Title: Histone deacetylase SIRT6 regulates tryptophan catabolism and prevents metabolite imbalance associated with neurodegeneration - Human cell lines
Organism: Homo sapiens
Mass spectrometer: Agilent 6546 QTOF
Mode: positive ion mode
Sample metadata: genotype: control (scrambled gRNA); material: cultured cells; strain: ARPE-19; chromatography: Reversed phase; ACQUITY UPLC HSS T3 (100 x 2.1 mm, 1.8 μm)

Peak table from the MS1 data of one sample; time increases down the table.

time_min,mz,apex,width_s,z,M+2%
6.73,704.219,4.3e4,6,-,-
6.73,412.559,4.0e4,6,-,-
6.73,420.544,3.6e4,5,-,-
6.73,821.420,3.3e4,5,-,-
6.73,704.363,2.9e4,5,-,-
6.73,393.585,2.7e4,5,-,-
6.73,405.568,2.5e4,10,-,-
6.73,185.078,2.1e4,6,-,-
6.73,201.110,1.7e4,6,-,-
6.73,703.646,1.5e4,5,-,-
6.75,279.686,1.1e5,5,-,-
6.75,708.081,6.7e4,5,1,-
6.75,991.310,6.3e4,6,-,-
6.75,991.511,6.2e4,5,-,-
6.75,353.116,5.8e4,5,-,-
6.75,708.940,5.7e4,6,-,-
6.75,619.948,5.4e4,6,-,-
6.75,991.711,4.8e4,5,-,-
6.75,991.110,4.7e4,6,-,-
6.75,820.919,3.2e4,6,3,-
6.75,225.110,3.0e4,11,-,-
6.75,991.912,3.0e4,5,-,-
6.75,862.741,2.1e4,15,-,-
6.75,868.024,1.5e4,8,-,-
6.77,789.346,4.3e4,5,-,-
6.77,286.176,2.1e4,6,-,-
6.77,859.316,1.7e4,8,-,-
6.79,958.947,1.3e5,5,3,-
6.79,822.243,1.0e5,5,-,-
6.79,822.099,9.8e4,5,-,-
6.79,822.386,9.0e4,5,-,-
6.79,958.780,8.9e4,5,3,-
6.79,821.956,6.8e4,5,-,-
6.79,822.529,6.6e4,5,-,-
6.79,733.227,4.8e4,5,-,-
6.79,733.085,4.7e4,5,-,-
6.79,733.371,4.6e4,5,-,-
6.79,822.672,4.6e4,5,-,-
6.81,912.588,1.3e5,6,2,-
6.81,792.076,1.3e5,6,-,-
6.81,997.500,1.2e5,6,-,-
6.81,679.066,1.2e5,6,-,-
6.81,552.506,1.2e5,6,-,-
6.81,552.395,1.2e5,6,3,-
6.81,221.577,1.1e5,5,-,-
6.81,679.209,1.0e5,6,-,-
6.81,912.921,1.0e5,6,-,-
6.81,791.909,9.1e4,6,3,-
6.81,552.284,8.9e4,6,3,-
6.81,912.420,8.8e4,6,3,-
6.81,679.353,8.4e4,9,-,-
6.81,713.217,8.4e4,6,-,-
6.81,678.923,8.4e4,6,-,-
6.81,792.410,8.0e4,9,-,-
6.81,713.074,7.6e4,6,-,-
6.81,713.359,7.2e4,6,-,-
6.81,921.406,6.3e4,6,3,-
6.81,782.362,6.2e4,6,-,-
6.81,782.506,6.2e4,6,-,-
6.81,834.413,5.7e4,6,3,-
6.81,950.289,5.6e4,5,-,-
6.81,713.501,5.5e4,8,-,-
6.81,950.489,5.4e4,6,-,-
6.81,319.136,4.9e4,5,-,-
6.81,712.930,4.8e4,6,-,-
6.81,782.649,4.8e4,6,-,-
6.81,700.081,4.8e4,5,-,-
6.81,913.255,4.6e4,5,-,-
6.81,678.779,4.6e4,5,-,-
6.81,717.780,4.6e4,6,-,-
6.81,855.097,4.5e4,6,3,-
6.81,782.219,4.5e4,6,-,-
6.81,836.908,4.5e4,6,3,-
6.81,834.246,4.4e4,10,3,-
6.81,921.239,4.3e4,6,3,-
6.81,717.636,4.1e4,5,-,-
6.81,715.355,4.1e4,6,-,-
6.81,717.923,4.1e4,5,-,-
6.81,789.778,3.8e4,5,-,-
6.81,950.690,3.8e4,9,-,-
6.81,552.840,3.7e4,5,-,-
6.81,715.498,3.7e4,6,-,-
6.81,791.742,3.7e4,5,-,-
6.81,717.493,3.5e4,5,-,-
6.81,854.930,3.5e4,5,3,-
6.81,912.253,3.4e4,8,-,-
6.81,715.212,3.4e4,5,-,-
6.81,594.434,3.4e4,5,-,-
6.81,782.791,3.2e4,5,-,-
6.81,715.642,3.0e4,5,-,-
6.81,718.067,2.6e4,5,-,-
6.81,836.741,2.4e4,5,3,-
6.81,594.183,2.4e4,5,-,-
6.81,844.414,2.2e4,5,3,-
6.81,715.785,2.2e4,5,-,-
6.81,844.581,2.2e4,5,3,-
6.81,838.911,2.0e4,5,3,-
6.81,921.072,1.9e4,5,-,-
6.83,295.165,7.9e4,5,-,-
6.83,102.091,7.0e4,6,-,-
6.83,790.207,5.5e4,6,-,-
6.83,237.123,4.8e4,5,-,-
6.83,700.224,4.2e4,5,-,-
6.83,816.592,3.5e4,5,-,-
6.83,344.181,3.5e4,8,-,-
6.83,699.937,3.1e4,5,-,-
6.83,839.079,2.8e4,5,-,-
6.83,752.657,2.1e4,5,-,-
6.86,794.244,1.2e5,6,3,-
6.86,680.925,1.1e5,8,-,-
6.86,681.355,1.0e5,5,-,-
6.86,953.090,9.1e4,6,-,-
6.86,952.890,8.8e4,6,-,-
6.86,953.292,8.2e4,5,-,-
6.86,952.687,8.2e4,6,-,-
6.86,794.076,7.5e4,5,3,-
6.86,527.164,6.1e4,5,-,-
6.86,681.498,5.7e4,5,-,-
6.86,680.781,5.3e4,5,-,-
6.86,646.626,5.3e4,5,-,-
6.86,596.060,4.2e4,5,-,-
6.86,754.063,4.1e4,5,-,-
6.86,860.035,4.1e4,8,-,-
6.86,860.177,4.0e4,8,-,-
6.86,860.321,4.0e4,5,-,-
6.86,859.891,3.9e4,9,-,-
6.86,595.935,3.6e4,5,-,-
6.86,859.749,3.3e4,10,-,-
6.86,841.750,3.3e4,5,-,-
6.86,859.604,2.9e4,10,-,-
6.86,752.529,2.1e4,6,-,-
6.88,265.154,1.4e5,5,-,-
6.88,593.435,1.1e5,5,-,-
6.88,952.484,7.2e4,5,1,-
6.88,679.496,6.9e4,10,-,-
6.88,792.577,6.7e4,10,-,-
6.88,679.639,6.4e4,8,-,-
6.88,593.560,6.2e4,5,1,-
6.88,527.275,6.0e4,5,-,-
6.88,952.284,5.9e4,5,-,-
6.88,792.744,5.4e4,9,-,-
6.88,863.029,5.4e4,9,-,-
6.88,679.782,4.5e4,6,-,-
6.88,527.053,4.5e4,5,3,-
6.88,793.910,3.8e4,8,-,-
6.88,862.885,3.3e4,14,-,-
6.88,950.891,2.8e4,8,-,-
6.88,594.685,2.2e4,8,-,-
6.90,863.317,1.2e5,10,-,-
6.90,863.173,8.0e4,9,-,-
6.90,907.185,4.3e4,10,-,-
6.90,907.041,3.3e4,11,-,-
6.90,829.752,3.1e4,11,3,-
6.90,755.403,2.8e4,8,-,-
6.90,906.897,2.5e4,14,-,-
6.92,593.705,1.4e5,6,-,-
6.92,263.142,1.3e5,5,-,-
6.92,827.257,1.1e5,6,3,-
6.92,549.734,1.1e5,6,-,-
6.92,992.107,1.1e5,6,-,-
6.92,594.306,1.0e5,8,-,-
6.92,709.365,9.8e4,6,-,-
6.92,742.130,9.4e4,6,2,-
6.92,709.222,9.1e4,6,-,-
6.92,827.090,8.9e4,6,3,-
6.92,996.904,8.0e4,6,-,-
6.92,907.758,7.6e4,9,3,-
6.92,495.089,7.6e4,6,-,-
6.92,709.507,7.6e4,6,-,-
6.92,989.172,7.5e4,5,3,-
6.92,997.104,7.3e4,10,-,-
6.92,741.879,7.3e4,5,2,-
6.92,907.921,7.2e4,6,3,-
6.92,549.176,7.0e4,6,-,-
6.92,709.079,6.6e4,6,-,-
6.92,996.704,6.5e4,6,-,-
6.92,549.845,6.4e4,6,-,-
6.92,786.212,6.0e4,6,-,-
6.92,495.256,5.9e4,5,-,-
6.92,997.305,5.7e4,6,-,-
6.92,907.328,5.5e4,10,1,-
6.92,907.472,5.5e4,11,1,-
6.92,832.750,5.2e4,14,-,-
6.92,594.506,5.2e4,5,-,-
6.92,917.079,5.2e4,6,-,-
6.92,786.069,5.0e4,6,-,-
6.92,755.529,4.9e4,8,-,-
6.92,917.247,4.8e4,6,-,-
6.92,778.510,4.6e4,6,-,-
6.92,778.654,4.5e4,6,-,-
6.92,786.355,4.5e4,6,-,-
6.92,794.164,4.1e4,8,-,-
6.92,832.918,3.9e4,11,-,-
6.92,794.289,3.8e4,9,-,-
6.92,713.929,3.8e4,8,-,-
6.92,711.647,3.8e4,5,-,-
6.92,996.502,3.8e4,6,-,-
6.92,785.926,3.7e4,5,-,-
6.92,713.786,3.5e4,10,-,-
6.92,778.796,3.3e4,5,-,-
6.92,826.924,3.1e4,5,-,-
6.92,995.702,3.1e4,5,-,-
6.92,794.039,3.0e4,8,2,-
6.92,917.413,3.0e4,5,-,-
6.92,840.089,3.0e4,10,-,-
6.92,711.503,3.0e4,5,-,-
6.92,713.644,2.9e4,13,-,-
6.92,714.073,2.8e4,8,-,-
6.92,714.218,2.8e4,6,-,-
6.92,999.298,2.6e4,6,-,-
6.92,840.255,2.4e4,6,-,-
6.92,833.420,1.8e4,6,-,-
6.94,755.780,1.3e5,9,1,68
6.94,672.251,7.2e4,8,-,-
6.94,755.655,6.9e4,9,-,-
6.94,672.140,6.8e4,8,3,-
6.94,728.212,6.6e4,5,-,-
6.94,728.045,5.4e4,6,3,-
6.94,909.043,5.3e4,11,1,-
6.94,907.614,5.3e4,11,-,-
6.94,624.326,4.4e4,5,-,-
6.94,728.546,3.8e4,5,-,-
6.94,624.470,3.8e4,5,-,-
6.94,624.182,3.6e4,6,-,-
6.94,671.917,3.5e4,8,-,-
6.94,908.043,3.2e4,9,-,-
6.94,833.085,3.1e4,8,-,-
6.94,727.877,2.9e4,5,-,-
6.96,178.053,1.0e5,5,-,-
6.96,756.656,9.4e4,8,-,-
6.96,909.474,9.3e4,9,-,-
6.96,909.331,8.7e4,10,1,-
6.96,909.187,7.1e4,11,1,-
6.96,672.029,5.4e4,8,3,-
6.96,672.584,4.4e4,6,-,-
6.96,908.899,4.0e4,13,-,-
6.96,836.921,3.9e4,5,2,-
6.96,837.088,3.8e4,5,-,-
6.96,717.648,3.4e4,5,-,-
6.96,796.042,2.9e4,6,-,-
6.96,795.791,2.8e4,6,2,-
6.96,717.363,2.2e4,5,-,-
6.96,760.031,2.0e4,8,-,-
6.98,180.102,1.3e5,5,-,-
6.98,757.657,1.1e5,9,2,-
6.98,909.617,8.6e4,9,-,-
6.98,757.908,8.5e4,9,-,-
6.98,909.760,7.8e4,9,-,-
6.98,868.602,7.5e4,13,-,-
6.98,872.320,7.1e4,8,-,-
6.98,757.529,6.7e4,9,2,-
6.98,909.903,6.0e4,9,-,-
6.98,872.177,5.9e4,10,-,-
6.98,868.319,5.5e4,14,-,-
6.98,872.034,5.1e4,11,-,-
6.98,868.178,5.0e4,13,-,-
6.98,871.891,4.7e4,11,-,-
6.98,871.748,3.8e4,13,-,-
6.98,795.916,2.8e4,9,2,-
6.98,796.166,2.6e4,6,-,-
6.98,883.599,2.6e4,8,-,-
6.98,883.765,2.4e4,6,-,-
6.98,912.182,2.0e4,6,-,-
6.98,915.759,1.9e4,11,-,-
6.98,916.045,1.6e4,11,-,-
7.00,868.745,9.6e4,11,-,-
7.00,912.611,6.2e4,10,-,-
7.00,872.463,6.1e4,9,-,-
7.00,758.571,5.6e4,5,1,-
7.00,872.606,5.5e4,13,-,-
7.00,912.469,3.5e4,14,-,-
7.00,758.408,3.2e4,8,1,82
7.00,912.324,2.5e4,10,-,-
7.00,759.660,2.3e4,9,2,-
7.00,957.054,2.3e4,6,-,-
7.00,798.787,2.2e4,9,-,-
7.00,759.908,2.1e4,6,2,-
7.00,957.198,2.0e4,8,-,-
7.00,759.034,2.0e4,5,2,-
7.00,956.911,1.8e4,5,-,-
7.00,957.483,1.7e4,10,-,-
7.00,716.223,1.7e4,6,-,-
7.02,758.971,1.3e5,5,-,-
7.02,759.170,1.1e5,6,-,-
7.02,758.772,1.0e5,6,1,95
7.02,948.462,9.4e4,5,-,-
7.02,948.212,8.3e4,5,2,-
7.02,759.371,7.0e4,6,-,-
7.02,158.154,6.3e4,5,-,-
7.02,948.961,5.1e4,6,-,-
7.02,876.036,3.7e4,11,1,-
7.02,876.179,3.5e4,14,1,-
7.02,876.321,3.4e4,11,-,-
7.02,876.464,3.3e4,13,1,-
7.02,760.528,3.2e4,10,-,-
7.02,876.607,3.0e4,11,-,-
7.02,876.750,2.5e4,13,-,-
7.02,759.287,2.2e4,5,-,-
7.02,985.864,1.5e4,5,-,-
7.04,344.228,1.0e5,5,-,-
7.04,799.165,8.2e4,9,2,-
7.04,760.655,5.9e4,9,-,-
7.04,799.039,5.6e4,10,-,-
7.04,295.129,5.3e4,5,-,-
7.04,175.034,4.9e4,9,-,-
7.04,800.041,4.8e4,8,-,-
7.04,798.913,4.4e4,9,-,-
7.04,710.927,2.2e4,8,-,-
7.04,710.704,2.1e4,8,-,-
7.04,710.814,2.1e4,6,-,-
7.04,918.474,2.1e4,14,-,-
7.04,690.976,2.0e4,6,-,-
7.04,918.616,1.9e4,11,-,-
7.04,949.449,1.9e4,9,1,-
7.04,985.698,1.7e4,5,-,-
7.06,799.415,1.2e5,9,2,-
7.06,799.541,1.1e5,9,-,-
7.06,799.290,9.5e4,9,2,-
7.06,293.149,8.5e4,5,-,-
7.06,934.032,4.6e4,6,3,-
7.06,875.892,3.2e4,13,1,-
7.06,949.731,2.4e4,8,-,-
7.06,153.052,1.7e4,5,-,-
7.06,916.188,1.7e4,8,-,-
7.08,538.780,1.3e5,6,-,-
7.08,538.530,1.1e5,5,2,-
7.08,431.226,8.8e4,5,-,-
7.08,431.025,7.2e4,5,-,-
7.08,431.427,6.1e4,5,-,-
7.08,872.750,5.7e4,15,-,-
7.08,870.670,5.7e4,6,-,-
7.08,366.163,5.3e4,6,-,-
7.08,539.282,3.5e4,5,-,-
7.08,717.704,3.5e4,5,3,-
7.08,916.619,3.5e4,13,-,-
7.08,753.662,3.3e4,9,-,-
7.08,879.105,3.3e4,8,3,-
7.08,753.806,3.0e4,9,-,-
7.08,950.021,2.9e4,8,-,-
7.08,949.877,2.7e4,8,-,-
7.08,344.181,2.6e4,8,-,-
7.08,753.519,2.5e4,8,-,-
7.08,916.332,2.4e4,13,-,-
7.08,676.807,2.4e4,5,-,-
7.08,950.164,2.3e4,8,-,-
7.08,878.938,2.3e4,9,3,-
7.08,676.920,2.3e4,5,-,-
7.08,949.589,1.8e4,8,-,-
7.08,676.695,1.8e4,5,3,-
7.08,879.748,1.5e4,11,-,-
7.11,247.144,1.4e5,5,-,-
7.11,872.893,8.1e4,14,-,-
7.11,457.111,7.9e4,5,-,-
7.11,478.486,6.8e4,5,-,-
7.11,478.235,6.5e4,5,2,-
7.11,254.102,5.1e4,5,-,-
7.11,637.310,3.1e4,5,3,-
7.11,753.948,2.9e4,8,-,-
7.11,830.597,2.6e4,14,2,-
7.11,877.318,2.4e4,14,-,-
7.11,192.175,2.4e4,5,-,-
7.11,802.796,2.3e4,9,2,-
7.11,916.475,2.3e4,13,-,-
7.11,802.545,2.2e4,6,2,-
7.11,765.531,2.1e4,6,-,-
7.11,754.093,2.0e4,8,-,-
7.11,950.308,2.0e4,6,-,-
7.11,712.371,1.9e4,9,-,-
7.13,873.038,1.1e5,11,-,-
7.13,247.111,1.1e5,5,-,-
7.13,874.893,1.0e5,11,-,-
7.13,917.337,9.4e4,9,1,-
7.13,875.035,8.7e4,11,-,-
7.13,917.194,8.6e4,11,1,-
7.13,917.480,7.9e4,10,-,-
7.13,917.051,7.2e4,10,1,-
7.13,917.622,7.2e4,9,-,-
7.13,916.907,5.9e4,11,1,-
7.13,917.763,5.6e4,14,-,-
7.13,916.757,4.7e4,20,-,-
7.13,877.603,3.0e4,14,-,-
7.13,802.671,2.7e4,8,2,-
7.13,879.459,2.1e4,13,1,77
7.13,185.078,2.0e4,6,-,-
7.13,712.083,2.0e4,9,-,-
7.13,712.226,1.8e4,9,-,-
7.13,830.428,1.8e4,9,-,-
7.13,802.420,1.8e4,8,2,-
7.13,764.034,1.7e4,9,-,-
7.13,711.940,1.4e4,8,-,-
7.15,263.141,1.1e5,5,-,-
7.15,877.750,3.4e4,14,1,-
7.15,237.073,3.0e4,5,-,-
7.15,268.152,2.4e4,6,-,-
7.17,537.200,1.1e5,5,1,-
7.17,764.663,9.8e4,8,2,-
7.17,764.788,8.3e4,8,2,-
7.17,764.539,8.1e4,8,2,-
7.17,764.414,7.8e4,8,2,-
7.17,295.165,7.2e4,5,-,-
